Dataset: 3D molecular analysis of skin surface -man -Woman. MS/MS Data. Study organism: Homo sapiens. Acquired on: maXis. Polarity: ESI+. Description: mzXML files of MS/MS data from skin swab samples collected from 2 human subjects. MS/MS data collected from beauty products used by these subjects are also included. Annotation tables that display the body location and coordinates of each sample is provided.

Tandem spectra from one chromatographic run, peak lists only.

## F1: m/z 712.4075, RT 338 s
{"peak_mz": [149.086, 195.965, 202.002, 237.111, 326.167, 343.121, 396.204, 400.095, 410.832, 413.280, 424.286, 431.038, 441.151, 460.914, 502.228, 541.110, 581.277, 583.058, 599.348, 619.362, 628.188, 639.323, 643.260, 654.103, 677.364, 689.682, 694.870, 709.443],
 "i": [66, 45, 38, 55, 40, 41, 53, 64, 100, 46, 38, 37, 39, 41, 39, 53, 42, 37, 40, 39, 37, 41, 47, 46, 68, 62, 75, 54]}

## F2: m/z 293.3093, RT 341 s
{"peak_mz": [95.052, 115.959, 131.055, 135.113, 160.132, 160.155, 160.832, 160.950, 161.133, 189.811, 192.013, 235.200, 249.145, 250.025, 268.241, 291.005, 291.185],
 "i": [29, 30, 31, 34, 100, 42, 12, 7, 31, 30, 14, 31, 24, 20, 42, 23, 21]}

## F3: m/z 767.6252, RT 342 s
{"peak_mz": [102.043, 277.122, 281.972, 321.134, 352.176, 373.201, 395.009, 403.253, 409.329, 444.233, 457.273, 465.299, 472.922, 491.998, 538.332, 562.172, 574.271, 637.066, 642.275, 643.127, 679.982, 686.295, 718.866, 722.867, 723.541, 726.745, 748.224, 765.449],
 "i": [65, 68, 89, 65, 70, 81, 100, 67, 67, 65, 71, 60, 67, 71, 65, 62, 67, 63, 67, 90, 63, 62, 65, 73, 62, 73, 94, 65]}

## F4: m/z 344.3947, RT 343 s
{"peak_mz": [146.994, 204.780, 219.120, 240.231, 255.229, 256.236, 259.181, 280.258, 282.280, 301.179, 302.168, 307.256, 342.170],
 "i": [42, 24, 33, 28, 100, 23, 10, 32, 25, 31, 36, 25, 21]}

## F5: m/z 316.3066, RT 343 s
{"peak_mz": [110.980, 134.168, 135.009, 160.983, 175.995, 178.227, 219.863, 226.994, 239.202, 249.991, 254.088, 254.300, 257.180, 260.159, 263.227, 266.751, 276.152, 295.198, 296.190, 296.293, 297.297, 299.256, 305.133, 314.302],
 "i": [43, 18, 58, 43, 61, 46, 41, 35, 52, 37, 25, 33, 11, 41, 29, 43, 32, 47, 12, 100, 41, 44, 28, 87]}

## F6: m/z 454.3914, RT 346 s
{"peak_mz": [109.102, 159.937, 167.042, 172.027, 194.081, 201.166, 255.232, 256.236, 295.119, 321.198, 339.290, 343.264, 345.014, 352.139, 360.790, 367.174, 367.881, 374.332, 395.947, 398.302, 409.157, 413.252, 425.664, 436.168, 436.313, 447.186, 451.294, 452.859],
 "i": [25, 37, 24, 33, 31, 34, 100, 32, 20, 25, 38, 40, 28, 22, 25, 36, 28, 24, 30, 34, 22, 34, 43, 30, 30, 25, 41, 23]}

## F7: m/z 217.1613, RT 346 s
{"peak_mz": [104.115, 123.042, 124.917, 147.091, 153.131, 174.912, 177.018, 177.050, 203.120, 213.155],
 "i": [10, 72, 92, 58, 100, 66, 100, 86, 82, 34]}

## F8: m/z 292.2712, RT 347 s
{"peak_mz": [99.946, 115.054, 140.102, 142.121, 142.946, 160.132, 201.171, 203.163, 215.030, 219.170, 231.962, 233.017, 235.048, 252.197, 260.275, 273.187, 273.221, 274.195, 277.211, 283.063, 290.133],
 "i": [38, 31, 27, 34, 39, 100, 5, 32, 31, 23, 43, 38, 33, 35, 22, 34, 40, 28, 16, 35, 25]}

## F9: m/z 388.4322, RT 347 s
{"peak_mz": [123.113, 226.275, 245.924, 248.803, 258.099, 259.059, 261.046, 269.247, 270.245, 282.119, 302.182, 312.954, 326.976, 327.235, 331.134, 333.760, 333.895, 340.831, 345.990, 351.795, 353.200, 365.857, 367.091, 367.995, 370.453, 385.446, 386.320, 386.764],
 "i": [13, 12, 14, 12, 12, 17, 14, 100, 13, 19, 15, 16, 14, 11, 17, 13, 14, 13, 15, 18, 18, 17, 13, 16, 13, 14, 12, 15]}

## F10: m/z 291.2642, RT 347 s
{"peak_mz": [123.084, 130.957, 141.108, 160.133, 171.013, 180.070, 226.227, 235.048, 239.224, 247.004, 251.153, 273.181, 273.207, 274.208, 289.119, 289.293],
 "i": [29, 29, 32, 100, 29, 17, 26, 17, 20, 22, 27, 22, 27, 24, 22, 24]}

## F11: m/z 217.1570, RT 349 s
{"peak_mz": [81.010, 101.005, 124.872, 126.982, 177.031, 184.025, 193.095, 198.973, 203.095, 215.094],
 "i": [96, 100, 69, 33, 85, 82, 61, 44, 89, 74]}

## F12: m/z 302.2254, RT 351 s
{"peak_mz": [91.054, 147.001, 148.028, 212.235, 214.884, 223.057, 241.009, 241.071, 279.079, 280.101, 285.098, 285.273, 291.779, 300.182],
 "i": [88, 90, 62, 60, 48, 52, 81, 50, 28, 66, 86, 84, 40, 100]}

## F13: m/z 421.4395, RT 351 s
{"peak_mz": [79.052, 126.055, 132.982, 150.091, 184.205, 211.100, 237.062, 251.156, 282.958, 296.292, 297.300, 310.172, 313.196, 316.196, 318.192, 318.273, 323.230, 339.198, 355.176, 357.976, 369.095, 372.808, 390.895, 393.101, 405.277, 405.313, 418.779, 419.223],
 "i": [27, 32, 33, 35, 36, 35, 20, 36, 24, 46, 30, 24, 27, 25, 36, 100, 19, 35, 23, 18, 33, 24, 29, 21, 21, 34, 21, 29]}

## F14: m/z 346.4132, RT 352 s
{"peak_mz": [98.977, 105.076, 154.944, 255.227, 265.121, 281.071, 289.167, 295.023, 306.204, 307.113, 309.807, 310.315, 328.317, 328.380, 329.192, 329.326, 332.914, 344.304],
 "i": [54, 60, 51, 46, 63, 39, 47, 54, 49, 55, 27, 100, 59, 25, 40, 67, 40, 42]}

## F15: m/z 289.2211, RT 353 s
{"peak_mz": [99.082, 123.042, 133.083, 143.012, 159.120, 160.133, 160.161, 161.051, 177.039, 182.944, 207.961, 216.052, 233.089, 233.196, 251.121, 273.211, 287.068, 287.192],
 "i": [23, 62, 68, 32, 80, 93, 41, 48, 50, 96, 57, 57, 82, 32, 82, 75, 100, 54]}

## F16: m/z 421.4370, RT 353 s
{"peak_mz": [126.055, 144.891, 155.040, 163.110, 193.081, 219.075, 230.987, 240.756, 258.758, 296.298, 312.292, 334.408, 336.036, 339.191, 340.413, 341.052, 357.084, 360.219, 363.342, 385.227, 389.480, 394.926, 395.187, 401.310, 417.241],
 "i": [71, 100, 82, 43, 52, 92, 62, 66, 48, 42, 62, 65, 40, 34, 17, 68, 45, 12, 60, 82, 37, 62, 65, 89, 72]}

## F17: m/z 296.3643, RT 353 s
{"peak_mz": [104.915, 160.133, 161.139, 209.951, 213.963, 217.159, 223.019, 228.168, 257.250, 258.250, 275.977, 279.259],
 "i": [70, 84, 100, 64, 60, 64, 80, 82, 80, 76, 100, 74]}

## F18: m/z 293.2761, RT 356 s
{"peak_mz": [77.031, 113.900, 115.946, 139.014, 140.110, 159.077, 160.132, 169.023, 175.099, 221.817, 223.057, 224.066, 235.167, 251.121, 251.894, 272.944, 273.208, 273.829, 275.174, 277.213, 277.775, 282.828],
 "i": [43, 14, 40, 32, 55, 28, 100, 27, 41, 26, 32, 51, 29, 59, 31, 32, 40, 18, 38, 45, 25, 30]}

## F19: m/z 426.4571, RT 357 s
{"peak_mz": [107.099, 111.077, 205.085, 236.208, 263.052, 285.683, 288.917, 305.258, 307.262, 347.906, 351.228, 357.141, 358.157, 362.057, 365.142, 377.077, 386.200, 386.267, 387.151, 387.261, 390.289, 393.156, 404.973, 410.256, 415.710, 419.162, 422.309, 423.327],
 "i": [36, 35, 54, 40, 37, 54, 36, 37, 95, 39, 37, 100, 33, 37, 35, 41, 47, 42, 33, 40, 34, 35, 37, 43, 42, 36, 41, 37]}

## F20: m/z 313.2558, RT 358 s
{"peak_mz": [177.087, 182.094, 199.976, 219.924, 277.082, 311.228, 311.280],
 "i": [55, 82, 74, 74, 100, 71, 22]}

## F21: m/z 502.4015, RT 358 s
{"peak_mz": [124.122, 138.103, 154.125, 195.875, 270.151, 281.238, 300.959, 353.783, 355.147, 357.144, 368.022, 387.178, 396.263, 397.159, 407.251, 411.175, 412.985, 415.122, 424.175, 432.402, 442.113, 442.239, 459.152, 469.842, 479.182, 499.134],
 "i": [61, 61, 79, 65, 16, 66, 100, 31, 32, 44, 53, 23, 58, 53, 55, 32, 35, 66, 42, 26, 56, 61, 48, 69, 27, 63]}

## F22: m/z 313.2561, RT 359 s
{"peak_mz": [135.043, 137.009, 159.012, 167.032, 189.983, 197.995, 199.052, 200.968, 212.215, 247.211, 254.821, 255.157, 273.122, 293.174, 295.167, 296.173, 296.248],
 "i": [68, 48, 48, 66, 58, 90, 82, 100, 84, 52, 68, 48, 71, 56, 71, 61, 55]}

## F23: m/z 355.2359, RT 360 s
{"peak_mz": [83.917, 114.132, 135.096, 140.954, 156.200, 175.099, 223.069, 224.078, 225.140, 269.249, 270.976, 278.233, 281.765, 290.085, 313.179, 314.186, 315.204, 321.314, 324.910, 329.937, 331.191, 331.303, 332.185, 337.151, 338.316, 349.214, 353.306, 355.241],
 "i": [22, 25, 30, 20, 23, 24, 24, 24, 21, 25, 24, 24, 25, 22, 100, 27, 25, 22, 21, 27, 63, 22, 26, 22, 23, 30, 26, 24]}

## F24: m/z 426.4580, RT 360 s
{"peak_mz": [99.051, 101.059, 105.068, 135.004, 136.918, 168.964, 197.846, 235.130, 254.005, 254.208, 286.926, 289.252, 307.266, 308.223, 308.264, 308.291, 317.961, 325.129, 335.158, 357.135, 360.167, 373.270, 387.237, 388.107, 405.118, 407.131, 423.823, 424.335],
 "i": [60, 38, 39, 48, 31, 47, 51, 48, 53, 36, 28, 34, 100, 47, 82, 46, 38, 34, 29, 76, 40, 29, 32, 28, 31, 31, 42, 30]}

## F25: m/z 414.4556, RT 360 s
{"peak_mz": [135.115, 151.131, 174.925, 182.143, 191.035, 206.135, 227.198, 271.064, 295.075, 295.260, 307.204, 311.186, 335.234, 355.152, 355.178, 357.152, 371.047, 371.101, 379.233, 381.247, 401.186, 412.341],
 "i": [42, 39, 73, 13, 44, 45, 45, 50, 35, 93, 46, 35, 33, 100, 55, 39, 36, 35, 57, 39, 19, 46]}

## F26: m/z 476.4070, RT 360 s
{"peak_mz": [124.122, 133.080, 137.100, 237.148, 319.133, 350.092, 351.116, 352.124, 353.125, 376.228, 383.102, 387.143, 390.129, 393.117, 405.174, 410.165, 415.143, 419.248, 428.185, 433.185, 435.042, 437.182, 446.202, 452.123, 457.359, 459.143, 470.248, 472.140],
 "i": [88, 73, 82, 74, 80, 100, 73, 82, 61, 76, 78, 67, 69, 84, 80, 67, 88, 78, 65, 90, 98, 78, 92, 69, 71, 69, 90, 71]}

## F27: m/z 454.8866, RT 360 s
{"peak_mz": [153.097, 168.145, 179.174, 221.136, 255.953, 268.202, 303.158, 306.201, 327.149, 329.193, 341.045, 345.228, 357.212, 367.171, 373.151, 384.732, 398.850, 399.284, 407.267, 410.171, 417.124, 417.815, 425.036, 436.355, 442.386, 452.415, 453.173, 453.334],
 "i": [54, 56, 57, 57, 46, 79, 43, 41, 64, 67, 47, 44, 53, 51, 54, 74, 77, 71, 47, 57, 54, 43, 80, 74, 64, 100, 43, 66]}

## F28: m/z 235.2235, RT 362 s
{"peak_mz": [151.006, 151.158, 179.126, 193.016, 193.120, 193.998],
 "i": [80, 87, 76, 11, 84, 100]}

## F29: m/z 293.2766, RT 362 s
{"peak_mz": [91.905, 102.094, 103.990, 108.026, 140.110, 142.116, 158.120, 160.133, 162.144, 175.083, 193.231, 213.097, 216.216, 251.134, 259.287, 273.013, 275.197, 291.191, 291.239],
 "i": [47, 31, 35, 40, 25, 33, 37, 100, 34, 30, 28, 11, 26, 10, 34, 31, 29, 37, 30]}

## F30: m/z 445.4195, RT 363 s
{"peak_mz": [76.920, 119.036, 120.078, 159.097, 177.111, 199.116, 215.144, 242.869, 247.026, 252.928, 277.937, 293.211, 296.974, 310.252, 313.665, 314.956, 322.311, 324.390, 353.042, 364.248, 375.252, 387.124, 387.237, 391.166, 416.274, 427.361, 429.284, 443.331],
 "i": [46, 36, 42, 44, 100, 30, 26, 41, 56, 47, 41, 32, 52, 33, 38, 58, 44, 34, 53, 26, 31, 47, 53, 32, 26, 38, 32, 30]}
